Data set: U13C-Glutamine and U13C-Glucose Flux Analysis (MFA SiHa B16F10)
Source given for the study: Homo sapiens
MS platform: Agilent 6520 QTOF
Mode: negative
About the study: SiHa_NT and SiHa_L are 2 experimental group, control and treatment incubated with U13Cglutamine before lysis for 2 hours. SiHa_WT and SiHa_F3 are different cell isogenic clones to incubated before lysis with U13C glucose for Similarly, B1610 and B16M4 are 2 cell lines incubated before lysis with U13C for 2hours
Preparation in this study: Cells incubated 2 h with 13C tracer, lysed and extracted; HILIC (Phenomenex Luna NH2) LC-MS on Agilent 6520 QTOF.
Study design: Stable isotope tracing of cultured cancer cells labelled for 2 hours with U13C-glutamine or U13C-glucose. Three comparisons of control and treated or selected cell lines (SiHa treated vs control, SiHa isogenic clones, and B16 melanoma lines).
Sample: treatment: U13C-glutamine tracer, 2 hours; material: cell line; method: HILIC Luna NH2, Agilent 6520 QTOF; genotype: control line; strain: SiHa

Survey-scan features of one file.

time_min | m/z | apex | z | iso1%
20.45 | 402.995 | 1.4e4 | 1 | 15
20.47 | 306.076 | 4.0e4 | 1 | 14
20.50 | 661.903 | 3.6e3 | 1 | 44
20.52 | 587.972 | 4.1e3 | 1 | 24
20.54 | 528.963 | 3.8e3 | - | -
20.54 | 392.903 | 3.4e3 | - | -
20.55 | 516.970 | 4.2e3 | 2 | 47
20.59 | 414.872 | 5.3e3 | - | -
20.59 | 544.945 | 5.2e3 | - | -
20.59 | 134.047 | 4.8e3 | - | -
20.60 | 337.898 | 6.8e3 | - | -
20.60 | 397.865 | 6.5e3 | - | -
20.60 | 440.873 | 3.6e3 | - | -
20.62 | 234.922 | 4.9e3 | - | -
20.64 | 346.056 | 8.1e3 | - | -
20.64 | 449.104 | 3.6e3 | 1 | 20
20.64 | 547.943 | 3.4e3 | - | -
20.65 | 505.988 | 1.1e5 | 1 | 14
20.65 | 543.943 | 3.3e4 | - | -
20.65 | 196.905 | 4.3e3 | - | -
20.65 | 545.943 | 4.1e3 | - | -
20.67 | 426.022 | 2.9e4 | 1 | 14
20.67 | 565.929 | 8.1e3 | 1 | 23
20.69 | 527.964 | 1.8e4 | - | -
20.69 | 448.001 | 4.1e3 | 1 | 26
20.70 | 396.865 | 2.0e4 | - | -
20.70 | 476.840 | 3.9e3 | 1 | 29
20.72 | 581.899 | 6.3e3 | - | -
20.72 | 263.475 | 5.2e3 | - | -
21.17 | 156.946 | 5.7e3 | - | -
21.22 | 233.924 | 5.7e3 | - | -
21.27 | 136.937 | 1.6e4 | - | -
21.35 | 232.924 | 3.2e4 | - | -
21.37 | 173.958 | 1.1e4 | - | -
21.39 | 293.891 | 5.3e3 | - | -
21.40 | 172.958 | 1.0e5 | - | -
21.40 | 270.882 | 7.8e3 | - | -
21.40 | 155.947 | 7.2e3 | - | -
21.44 | 154.947 | 6.4e4 | - | -
21.45 | 310.901 | 1.0e4 | 1 | 28
21.45 | 176.895 | 4.1e3 | - | -
21.47 | 336.898 | 2.8e4 | - | -
21.47 | 430.834 | 3.3e3 | - | -
21.49 | 370.868 | 8.1e3 | - | -
21.49 | 395.869 | 5.0e3 | - | -
21.49 | 294.889 | 4.7e3 | - | -
21.54 | 172.964 | 1.0e5 | - | -
21.54 | 192.911 | 6.9e3 | - | -
21.54 | 233.931 | 5.1e3 | - | -
21.54 | 195.913 | 5.1e3 | - | -
21.54 | 294.896 | 4.6e3 | - | -
21.55 | 306.085 | 2.9e4 | 1 | 15
21.55 | 194.913 | 2.7e4 | - | -
21.55 | 175.049 | 1.6e4 | - | -
21.55 | 521.987 | 1.2e4 | 1 | 15
21.55 | 132.942 | 6.6e3 | - | -
21.55 | 350.868 | 3.5e3 | - | -
21.57 | 154.953 | 6.3e4 | - | -
21.57 | 270.890 | 7.7e3 | - | -
21.57 | 263.013 | 7.2e3 | 1 | 16
21.57 | 274.886 | 6.3e3 | 1 | 19
21.57 | 442.024 | 5.2e3 | 1 | 17
21.59 | 156.954 | 5.5e3 | - | -
21.59 | 440.880 | 4.1e3 | - | -
21.60 | 397.873 | 8.3e3 | - | -
21.60 | 293.898 | 6.1e3 | - | -
21.62 | 176.907 | 4.5e3 | - | -
21.64 | 210.923 | 9.3e3 | - | -
21.64 | 234.928 | 4.7e3 | - | -
21.65 | 173.967 | 1.1e4 | - | -
21.65 | 338.906 | 6.8e3 | 1 | 18
21.67 | 336.907 | 3.3e4 | - | -
21.67 | 396.873 | 2.6e4 | - | -
21.67 | 175.053 | 1.5e4 | 1 | 15
21.67 | 310.910 | 1.1e4 | - | -
21.67 | 274.891 | 5.7e3 | - | -
21.69 | 154.957 | 6.4e4 | - | -
21.69 | 474.846 | 1.7e4 | 1 | 36
21.69 | 132.945 | 6.3e3 | - | -
21.69 | 412.833 | 6.0e3 | - | -
21.70 | 232.935 | 3.2e4 | 1 | 17
21.70 | 370.876 | 8.4e3 | - | -
21.70 | 352.866 | 7.9e3 | - | -
21.70 | 534.813 | 7.6e3 | - | -
21.70 | 414.882 | 6.4e3 | - | -
21.70 | 398.872 | 6.3e3 | - | -
21.70 | 473.849 | 4.5e3 | - | -
21.74 | 578.820 | 3.3e3 | - | -
21.77 | 980.017 | 5.5e5 | 1 | 21
21.77 | 805.984 | 5.9e4 | - | -
21.77 | 119.035 | 5.7e4 | 1 | 6
21.77 | 1040.039 | 4.3e4 | - | -
21.77 | 966.000 | 2.1e4 | 1 | 55
21.77 | 955.971 | 1.8e4 | 1 | 22
21.77 | 983.000 | 8.5e3 | - | -
21.77 | 705.989 | 8.3e3 | - | -
21.77 | 1001.917 | 6.1e3 | - | -
21.77 | 880.024 | 6.0e3 | 1 | 22
21.77 | 999.922 | 5.9e3 | - | -
21.77 | 996.010 | 5.8e3 | 1 | 25
21.77 | 1030.013 | 3.5e3 | - | -
21.79 | 132.936 | 6.3e3 | - | -
21.80 | 192.905 | 6.9e3 | - | -
21.82 | 306.076 | 2.8e4 | - | -
21.82 | 210.914 | 9.5e3 | - | -
21.85 | 272.883 | 1.0e4 | - | -
21.87 | 195.907 | 4.1e3 | - | -
21.94 | 196.905 | 4.0e3 | 1 | 15
21.99 | 270.882 | 7.1e3 | - | -
22.00 | 176.895 | 3.7e3 | - | -
22.44 | 980.015 | 3.8e5 | 1 | 21
22.44 | 119.036 | 4.0e4 | 1 | 5
22.44 | 805.983 | 3.7e4 | 1 | 17
22.44 | 1040.036 | 2.0e4 | 1 | 30
22.44 | 965.997 | 1.3e4 | 1 | 57
22.44 | 705.989 | 5.4e3 | - | -
22.44 | 983.002 | 4.5e3 | 1 | 22
22.44 | 880.018 | 4.4e3 | 1 | 20
22.44 | 1001.915 | 4.1e3 | 1 | 20
22.44 | 999.921 | 3.9e3 | - | -
22.69 | 116.962 | 3.4e3 | - | -
22.72 | 413.860 | 3.4e3 | - | -
22.92 | 270.882 | 6.2e3 | - | -
23.10 | 413.860 | 3.4e3 | - | -
23.30 | 413.856 | 3.5e3 | - | -
23.62 | 439.875 | 5.0e3 | - | -
23.65 | 440.872 | 1.1e4 | - | -
23.75 | 1040.037 | 8.9e3 | - | -
23.82 | 500.839 | 7.0e3 | - | -
23.92 | 257.925 | 4.3e3 | - | -
23.95 | 441.872 | 3.9e3 | - | -
23.97 | 517.851 | 6.0e3 | - | -
23.97 | 520.847 | 3.7e3 | - | -
24.00 | 499.842 | 3.2e3 | - | -
24.03 | 380.905 | 3.7e3 | - | -
24.07 | 577.819 | 5.6e3 | - | -
24.07 | 580.814 | 4.2e3 | - | -
24.13 | 413.861 | 3.8e3 | - | -
24.25 | 578.816 | 1.2e4 | - | -
24.42 | 579.816 | 5.4e3 | - | -
24.43 | 186.974 | 3.5e3 | - | -
24.50 | 518.849 | 1.3e4 | - | -
24.63 | 258.921 | 1.6e4 | - | -
24.73 | 519.849 | 5.3e3 | - | -
24.73 | 192.905 | 3.6e3 | - | -
25.00 | 214.914 | 3.3e3 | - | -
25.13 | 399.863 | 3.4e3 | - | -
25.37 | 457.831 | 5.7e3 | - | -
25.53 | 413.861 | 4.1e3 | - | -
25.63 | 416.873 | 3.6e3 | - | -
25.65 | 638.783 | 4.5e3 | - | -
25.77 | 413.856 | 4.1e3 | - | -
25.82 | 475.842 | 1.6e4 | - | -
25.83 | 194.912 | 1.1e4 | - | -
25.83 | 477.840 | 3.5e3 | - | -
25.90 | 396.865 | 5.8e4 | - | -
25.90 | 194.936 | 6.8e3 | - | -
25.92 | 458.830 | 4.6e3 | - | -
25.93 | 214.912 | 3.6e3 | 1 | 16
26.03 | 194.912 | 1.0e4 | - | -
26.05 | 395.868 | 1.4e4 | - | -
26.15 | 552.818 | 6.3e3 | - | -
26.17 | 270.881 | 3.6e3 | - | -
26.18 | 534.809 | 1.8e4 | - | -
26.18 | 594.776 | 4.5e3 | - | -
26.20 | 456.832 | 1.6e4 | - | -
26.20 | 412.824 | 1.1e4 | - | -
26.23 | 194.907 | 1.0e4 | - | -
26.27 | 474.842 | 4.3e4 | - | -
26.30 | 476.840 | 1.2e4 | - | -
26.32 | 414.874 | 1.5e4 | - | -
26.42 | 455.835 | 4.0e3 | - | -
26.47 | 473.845 | 1.1e4 | - | -
26.50 | 194.906 | 9.8e3 | - | -
26.50 | 194.936 | 6.5e3 | - | -
26.50 | 536.807 | 6.3e3 | - | -
26.52 | 413.861 | 4.0e3 | - | -
26.55 | 194.912 | 1.1e4 | - | -
26.55 | 656.792 | 4.9e3 | - | -
26.62 | 533.812 | 4.5e3 | - | -
26.63 | 535.808 | 7.4e3 | - | -
26.67 | 398.863 | 1.3e4 | - | -
26.67 | 194.908 | 1.1e4 | - | -
26.70 | 397.865 | 1.8e4 | - | -
26.72 | 318.888 | 5.4e3 | - | -
26.73 | 336.898 | 8.4e4 | 1 | 24
26.73 | 194.912 | 1.1e4 | - | -
26.73 | 413.857 | 4.0e3 | - | -
26.75 | 335.902 | 2.1e4 | - | -
26.77 | 259.921 | 3.3e3 | - | -
26.78 | 415.874 | 4.8e3 | - | -
26.78 | 490.801 | 4.3e3 | - | -
26.80 | 257.925 | 3.9e3 | - | -
26.85 | 136.937 | 2.5e4 | - | -
26.85 | 274.881 | 9.8e3 | - | -
26.87 | 155.947 | 1.1e4 | - | -
26.87 | 371.868 | 4.9e3 | - | -
26.87 | 312.898 | 4.6e3 | - | -
26.87 | 214.915 | 3.9e3 | - | -
26.88 | 172.958 | 1.6e5 | - | -
26.88 | 173.958 | 1.7e4 | - | -
26.88 | 174.956 | 1.3e4 | 1 | 11
26.88 | 372.866 | 3.8e3 | 1 | 25
26.90 | 294.889 | 9.1e3 | 1 | 17
26.90 | 233.924 | 8.4e3 | - | -
26.92 | 154.947 | 1.0e5 | - | -
26.92 | 292.891 | 5.3e4 | - | -
26.92 | 310.902 | 2.2e4 | 1 | 26
26.92 | 370.868 | 1.7e4 | - | -
26.92 | 352.858 | 1.4e4 | 1 | 27
26.92 | 293.891 | 1.1e4 | - | -
26.92 | 234.922 | 6.9e3 | - | -
26.92 | 430.835 | 6.7e3 | 1 | 35
26.93 | 232.925 | 5.0e4 | - | -
26.98 | 156.946 | 8.8e3 | - | -
27.13 | 1040.038 | 7.6e3 | 1 | 33
27.25 | 235.182 | 1.3e4 | - | -
27.25 | 236.176 | 4.0e3 | - | -
27.28 | 289.058 | 2.2e4 | 1 | 23
27.30 | 271.101 | 5.3e4 | 1 | 18
27.30 | 59.015 | 2.9e4 | 1 | 3
27.30 | 93.036 | 2.4e4 | 1 | 7
27.32 | 211.080 | 4.4e4 | 1 | 17
27.32 | 248.973 | 4.1e3 | - | -
27.35 | 433.294 | 4.4e3 | - | -
27.35 | 416.269 | 3.3e3 | - | -
27.38 | 227.202 | 1.1e4 | - | -
27.40 | 439.113 | 4.6e3 | 1 | 27
27.42 | 265.148 | 7.8e4 | 1 | 14
27.47 | 267.148 | 4.6e3 | 1 | 26
27.47 | 287.098 | 3.7e3 | - | -
27.48 | 345.115 | 7.8e3 | 1 | 28
27.50 | 255.233 | 4.4e3 | 1 | 21
27.52 | 285.099 | 3.1e4 | 1 | 23
27.60 | 283.265 | 6.1e3 | - | -
27.67 | 519.109 | 3.9e3 | - | -
27.73 | 359.117 | 5.8e3 | - | -
27.82 | 405.156 | 1.7e5 | 1 | 31
27.82 | 441.132 | 4.0e4 | 1 | 32
27.82 | 465.171 | 3.5e4 | 1 | 35
27.82 | 543.099 | 9.2e3 | 1 | 50
28.10 | 210.927 | 3.8e3 | - | -
28.12 | 263.006 | 1.0e4 | - | -
28.17 | 479.175 | 8.5e3 | - | -
28.25 | 480.177 | 3.7e3 | - | -
28.33 | 397.865 | 3.9e3 | - | -
28.35 | 534.808 | 4.1e3 | - | -
28.38 | 396.865 | 1.1e4 | - | -
28.38 | 456.831 | 3.4e3 | - | -
28.45 | 474.842 | 8.3e3 | - | -
28.58 | 332.270 | 7.5e3 | - | -
28.63 | 331.268 | 2.7e4 | - | -
28.65 | 409.244 | 4.8e3 | 1 | 35
28.68 | 475.842 | 3.4e3 | - | -
28.70 | 391.289 | 2.7e4 | 1 | 28
28.70 | 636.211 | 4.9e3 | - | -
28.70 | 367.244 | 3.3e3 | 1 | 25
28.72 | 600.234 | 1.0e4 | - | -
28.73 | 833.518 | 3.6e3 | 1 | 70
28.75 | 637.207 | 5.6e3 | 1 | 52
28.78 | 599.231 | 2.1e4 | - | -
28.78 | 601.233 | 4.9e3 | - | -
28.80 | 635.208 | 1.0e4 | - | -
28.85 | 883.533 | 3.6e3 | 1 | 51
29.13 | 835.533 | 7.4e3 | 1 | 50
29.25 | 861.549 | 6.1e3 | 1 | 58
29.30 | 885.550 | 8.4e3 | 1 | 56
29.42 | 745.557 | 7.2e3 | - | -
29.65 | 389.309 | 1.9e4 | 1 | 33
29.68 | 744.554 | 1.5e4 | - | -
29.68 | 329.288 | 7.2e3 | - | -
29.77 | 887.563 | 4.2e3 | 1 | 60
29.88 | 863.565 | 4.6e3 | - | -
30.03 | 248.973 | 4.8e3 | - | -
30.13 | 788.544 | 4.3e3 | 1 | 52
30.32 | 873.671 | 4.5e3 | - | -
30.33 | 871.683 | 4.3e3 | - | -
31.30 | 848.609 | 5.7e3 | - | -
31.45 | 846.626 | 5.5e3 | 1 | 61
34.83 | 285.099 | 3.7e3 | 1 | 19
